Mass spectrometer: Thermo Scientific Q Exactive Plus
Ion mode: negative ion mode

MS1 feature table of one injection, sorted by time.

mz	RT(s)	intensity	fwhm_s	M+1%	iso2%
271.228	821	1.2e5	2	-	-
469.227	821	1.0e5	4	26	-
269.212	821	1.2e5	3	19	-
917.248	822	3.2e5	4	34	7
956.243	822	1.8e5	3	30	-
934.239	822	1.2e5	3	32	-
709.401	822	8.9e4	4	47	-
495.279	822	3.1e5	6	30	-
469.257	822	1.3e5	6	24	-
593.370	822	8.4e4	3	37	-
981.246	823	1.9e5	5	31	6
1020.258	823	9.0e4	4	46	-
998.237	823	7.8e4	3	27	-
493.353	823	7.6e4	3	-	-
295.228	823	3.8e5	3	18	-
645.326	823	1.9e5	5	32	7
347.259	823	1.8e5	3	24	-
375.254	823	1.7e5	2	25	-
475.343	823	8.3e4	2	28	-
165.041	825	2.9e5	3	-	-
257.212	825	3.3e5	4	-	-
316.948	825	1.1e5	37	-	-
399.254	825	9.9e4	4	25	-
1045.261	826	1.7e5	4	40	-
523.364	826	1.5e5	4	32	-
1109.254	826	1.0e5	3	40	-
891.254	826	8.6e4	3	-	-
538.179	826	7.6e4	3	42	20
212.937	826	2.3e5	53	-	-
248.961	826	2.1e5	47	6	-
324.218	826	1.1e5	7	-	-
355.959	826	1.0e5	38	-	-
432.279	828	4.5e5	3	27	-
493.354	828	1.0e5	6	30	-
524.305	828	1.8e5	6	32	-
479.301	828	8.0e4	3	-	-
465.262	829	1.1e5	6	25	-
311.202	829	1.0e6	3	20	-
317.233	829	1.8e5	3	-	-
474.322	829	1.5e5	3	26	-
325.200	829	1.4e5	3	-	-
361.260	830	3.2e5	3	22	-
537.328	830	3.0e5	4	30	-
635.380	830	1.6e5	3	-	-
576.339	830	1.2e5	4	27	-
301.166	831	7.0e5	3	13	-
656.251	831	3.9e5	3	56	-
337.143	831	3.7e5	3	16	36
405.286	831	2.6e5	3	25	-
449.312	831	2.0e5	3	25	-
593.370	831	1.9e5	3	32	-
287.971	831	1.9e5	42	-	-
427.281	831	1.3e5	4	29	-
410.252	831	1.2e5	4	16	-
493.337	831	1.1e5	3	-	-
541.282	831	1.0e5	5	30	-
401.091	831	8.7e4	3	-	-
475.071	831	8.5e4	3	-	-
80.012	832	1.1e5	18	-	-
917.248	832	1.1e5	6	25	-
249.150	832	9.6e4	3	-	-
84.008	832	9.2e4	14	-	-
853.232	832	8.4e4	4	25	-
480.310	832	7.6e4	4	-	-
507.273	833	1.1e5	5	26	-
981.246	833	1.0e5	3	28	-
492.310	833	9.8e4	5	24	-
560.359	833	2.8e5	2	36	-
543.331	833	2.3e5	2	34	30
582.341	833	1.2e5	2	33	-
462.181	834	1.9e5	3	30	9
1045.261	834	8.5e4	3	35	-
423.170	834	8.2e4	3	28	-
613.359	834	8.2e4	3	-	-
377.164	834	7.6e4	3	-	-
353.212	834	6.6e5	2	26	-
356.187	834	1.6e5	3	27	-
569.333	835	1.1e5	3	33	-
478.294	836	1.3e5	6	-	-
342.265	836	7.3e5	3	21	-
427.281	836	9.9e4	3	24	-
453.262	837	6.5e5	5	26	3
599.526	837	3.9e5	2	34	-
345.265	837	3.5e5	2	21	-
413.094	837	3.4e5	2	27	10
621.507	837	3.2e5	2	43	-
335.236	837	3.1e5	2	23	28
435.234	837	3.1e5	3	23	-
399.184	837	2.9e5	2	24	-
384.276	837	2.7e5	2	22	-
406.257	837	2.4e5	3	21	-
525.307	837	1.9e5	2	34	-
386.291	837	1.8e5	3	-	-
474.245	837	1.6e5	3	29	-
365.270	837	1.5e5	3	18	-
469.332	837	1.3e5	2	36	-
489.322	837	8.9e4	2	-	-
425.302	837	8.6e4	3	-	-
452.105	837	8.2e4	2	-	-
521.331	837	3.1e5	8	33	-
